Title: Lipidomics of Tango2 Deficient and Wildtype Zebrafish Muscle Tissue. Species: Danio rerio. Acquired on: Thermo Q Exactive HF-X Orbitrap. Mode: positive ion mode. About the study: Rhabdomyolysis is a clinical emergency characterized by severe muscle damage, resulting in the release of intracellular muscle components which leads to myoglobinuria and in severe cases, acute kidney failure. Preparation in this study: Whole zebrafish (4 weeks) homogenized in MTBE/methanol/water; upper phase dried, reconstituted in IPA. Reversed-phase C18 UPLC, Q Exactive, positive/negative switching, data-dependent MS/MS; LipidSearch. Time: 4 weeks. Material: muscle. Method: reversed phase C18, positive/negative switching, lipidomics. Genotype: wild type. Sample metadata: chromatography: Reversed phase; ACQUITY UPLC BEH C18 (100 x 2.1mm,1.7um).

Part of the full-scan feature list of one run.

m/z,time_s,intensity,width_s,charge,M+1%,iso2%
902.777,868,4.2e6,11,-,-,-
495.441,869,5.1e7,7,1,43,-
565.515,869,2.3e7,15,-,-,-
841.676,869,4.0e6,5,-,-,-
851.710,870,5.5e7,7,1,63,-
768.708,870,4.6e7,7,1,58,-
867.686,870,1.1e7,13,1,57,-
803.711,870,8.6e6,7,1,67,-
1454.009,870,7.7e6,8,-,-,-
895.706,870,6.6e6,11,-,-,-
1129.318,870,6.0e6,12,-,-,-
1675.475,870,5.9e6,8,1,130,-
1649.457,870,5.2e6,7,1,132,-
591.582,872,1.6e7,5,-,-,-
263.237,872,7.4e6,5,-,-,-
369.352,872,7.3e6,5,-,-,-
282.279,872,6.2e6,20,-,-,-
919.716,873,2.1e7,12,1,67,-
888.771,873,1.4e7,5,-,-,-
955.819,873,7.7e6,16,-,-,-
964.828,873,4.8e6,12,-,-,-
863.749,874,3.3e7,8,1,55,-
1753.526,874,3.1e7,7,1,107,82
218.856,874,2.6e7,16,-,-,-
617.515,874,8.0e6,12,-,-,-
837.731,876,4.1e7,9,1,45,18
1727.510,876,3.3e7,8,1,100,59
261.221,876,1.8e7,13,-,-,-
1701.494,876,1.4e7,8,1,112,64
1779.540,876,1.4e7,7,1,121,-
1743.525,876,9.8e6,20,-,-,-
893.700,877,1.7e7,15,1,63,-
811.717,877,1.3e7,12,1,63,-
317.247,877,8.6e6,13,-,-,-
954.761,878,8.9e6,13,-,-,-
1690.495,878,7.4e6,7,-,-,-
1664.482,878,4.2e6,7,-,-,-
931.775,880,4.5e7,12,-,-,-
243.211,880,6.7e6,19,-,-,-
535.473,881,6.3e7,13,1,42,-
509.457,881,2.8e7,8,1,31,-
714.619,881,1.6e7,5,1,45,-
647.504,881,1.6e7,7,-,-,-
903.791,881,8.7e6,19,-,-,-
1715.509,881,7.6e6,11,1,139,-
929.802,881,5.9e6,19,-,-,-
782.723,882,3.0e7,9,1,62,-
1741.521,882,6.7e6,13,1,162,-
327.289,882,5.5e6,9,-,-,-
1767.535,882,5.4e6,5,-,-,-
311.237,882,4.2e6,8,-,-,-
865.726,884,4.8e7,9,1,78,-
1000.833,884,4.7e7,11,1,79,-
559.472,884,3.8e7,9,1,38,-
934.793,884,3.5e7,11,-,-,-
653.549,884,1.7e7,13,-,-,-
839.711,884,1.7e7,8,-,-,-
655.566,884,1.6e7,12,-,-,-
677.550,884,1.4e7,11,1,37,-
825.731,884,1.1e7,8,1,48,-
851.749,884,1.0e7,7,1,61,-
1704.509,884,9.7e6,9,-,-,-
679.565,884,9.3e6,9,-,-,-
980.278,884,4.7e6,8,-,-,-
533.457,884,4.6e6,7,-,-,-
929.756,885,2.6e7,11,1,76,-
637.519,885,2.4e7,11,1,52,-
954.814,885,1.8e7,11,-,-,-
928.801,885,1.4e7,17,-,-,-
1050.850,885,1.1e7,7,-,-,-
915.743,885,9.1e6,9,-,-,-
817.729,885,5.6e6,8,-,-,-
1678.492,885,5.0e6,5,-,-,-
341.305,885,4.9e6,5,-,-,-
813.694,885,4.8e6,5,-,-,-
626.523,886,5.2e7,15,-,-,-
917.755,886,1.2e7,11,-,-,-
942.813,886,1.1e7,11,1,61,-
941.759,886,1.1e7,9,1,84,45
955.770,886,1.0e7,11,1,90,-
1052.864,886,7.9e6,13,1,85,-
1756.537,886,7.5e6,8,-,-,-
1056.297,886,7.5e6,11,-,-,-
1768.538,886,6.1e6,9,1,69,-
945.729,886,5.6e6,11,1,74,-
334.128,886,3.9e6,17,-,-,-
664.458,886,3.9e6,8,-,-,-
585.488,888,4.7e7,8,1,37,-
617.551,888,4.0e7,12,1,48,-
978.839,888,3.5e7,11,-,-,-
615.535,888,3.1e7,12,1,52,-
919.774,888,2.5e7,12,-,-,-
907.717,888,1.8e7,9,1,53,-
959.805,888,1.3e7,11,-,-,-
1730.527,888,1.2e7,9,-,-,-
1718.524,888,9.3e6,9,1,95,-
945.784,888,7.6e6,11,-,-,-
806.571,888,6.8e6,12,-,-,-
431.134,888,5.0e6,7,-,-,-
641.550,888,3.9e6,8,-,-,-
1026.850,889,2.5e7,12,1,69,-
988.834,889,1.3e7,20,1,87,-
559.509,889,8.4e6,7,-,-,-
1744.538,889,7.2e6,7,-,-,-
1691.504,889,7.0e6,13,1,113,68
1128.317,889,6.3e6,16,-,-,-
1666.490,889,4.5e6,7,-,-,-
853.726,890,6.0e7,13,1,62,-
870.705,890,7.0e6,8,-,-,-
639.534,890,6.7e6,27,-,-,-
1679.507,892,2.4e7,8,1,126,62
339.289,892,2.0e7,35,-,-,-
1653.491,892,1.9e7,7,1,82,-
827.710,892,1.6e7,9,1,66,-
890.788,892,9.9e6,5,-,-,-
1352.368,892,3.4e6,11,-,-,-
831.742,893,2.4e7,11,-,-,-
1731.539,893,2.3e7,9,1,122,96
839.750,893,1.8e7,13,1,72,-
1757.557,893,1.6e7,13,1,124,74
263.237,893,7.7e6,9,-,-,-
878.800,894,4.1e7,13,-,-,-
1705.523,894,2.4e7,9,1,136,94
218.856,894,2.3e7,16,-,-,-
895.716,894,1.7e7,19,1,74,-
313.274,894,1.3e7,39,-,-,-
869.700,894,1.2e7,12,-,-,-
813.734,896,5.5e6,9,-,-,-
337.274,896,5.1e6,19,-,-,-
904.817,898,4.0e7,13,-,-,-
921.731,898,2.2e7,15,1,74,40
865.763,898,1.9e7,11,1,74,-
931.817,898,8.5e6,19,-,-,-
1783.573,898,7.3e6,12,1,157,94
678.554,898,5.9e6,11,-,-,-
1057.298,898,5.4e6,31,-,-,-
933.791,900,4.5e7,9,1,76,-
1719.542,900,1.5e7,9,1,81,68
959.804,900,1.4e7,9,-,-,-
341.305,900,1.2e7,12,-,-,-
1693.526,900,9.3e6,11,1,137,88
261.221,900,7.7e6,7,-,-,-
1667.508,900,5.1e6,9,1,90,-
651.535,901,5.4e7,9,1,50,-
649.519,901,2.6e7,8,1,48,-
955.774,901,1.9e7,7,1,47,-
1745.555,901,1.1e7,8,1,126,92
1772.568,901,8.8e6,12,1,64,-
317.248,901,5.7e6,7,-,-,-
611.504,901,4.1e6,15,-,-,-
640.539,901,3.1e6,9,-,-,-
1002.850,902,5.0e7,15,1,82,-
623.504,902,3.0e7,9,-,-,-
961.821,902,1.8e7,12,-,-,-
1514.465,902,9.3e6,5,-,-,-
1513.465,902,5.2e6,5,-,-,-
653.550,904,3.2e7,12,1,56,-
841.726,904,3.0e7,9,1,67,-
679.566,904,2.3e7,9,1,43,-
845.760,904,2.0e7,12,-,-,-
1708.539,904,1.5e7,8,-,-,-
1682.526,904,1.2e7,9,-,-,-
1026.850,904,8.1e6,5,-,-,-
1760.569,904,7.5e6,21,-,-,-
821.743,904,7.1e6,23,-,-,-
947.746,904,6.8e6,8,-,-,-
819.744,904,5.6e6,8,-,-,-
983.804,904,4.6e6,11,1,84,-
705.582,904,4.1e6,9,-,-,-
818.723,904,3.7e6,11,-,-,-
1028.865,905,2.8e7,9,1,77,41
535.473,905,2.6e7,13,-,-,-
930.813,905,2.2e7,7,-,-,-
931.773,905,2.2e7,19,-,-,-
944.828,905,1.7e7,8,1,59,-
1734.555,905,1.2e7,13,-,-,-
683.597,905,9.8e6,11,-,-,-
1656.511,905,9.2e6,9,-,-,-
509.457,905,7.7e6,9,-,-,-
857.702,905,7.5e6,7,-,-,-
681.581,905,7.0e6,9,-,-,-
975.803,905,6.9e6,7,-,-,-
970.844,905,6.6e6,9,1,85,-
985.820,905,5.5e6,11,-,-,-
333.279,905,5.4e6,5,-,-,-
545.457,905,5.2e6,13,-,-,-
671.562,905,5.1e6,8,-,-,-
867.742,906,6.4e7,11,1,67,-
657.582,906,5.3e7,8,1,49,-
1004.862,906,4.5e7,12,1,52,27
957.788,906,2.2e7,9,1,83,-
909.732,906,1.9e7,8,1,70,-
883.717,906,1.7e7,9,1,82,-
918.813,906,1.2e7,7,1,50,-
943.772,906,1.1e7,7,1,67,-
1078.881,906,8.6e6,7,1,98,-
815.710,906,8.3e6,8,1,51,-
1696.534,906,7.5e6,12,1,79,-
973.762,906,7.1e6,7,-,-,-
645.548,906,5.6e6,7,-,-,-
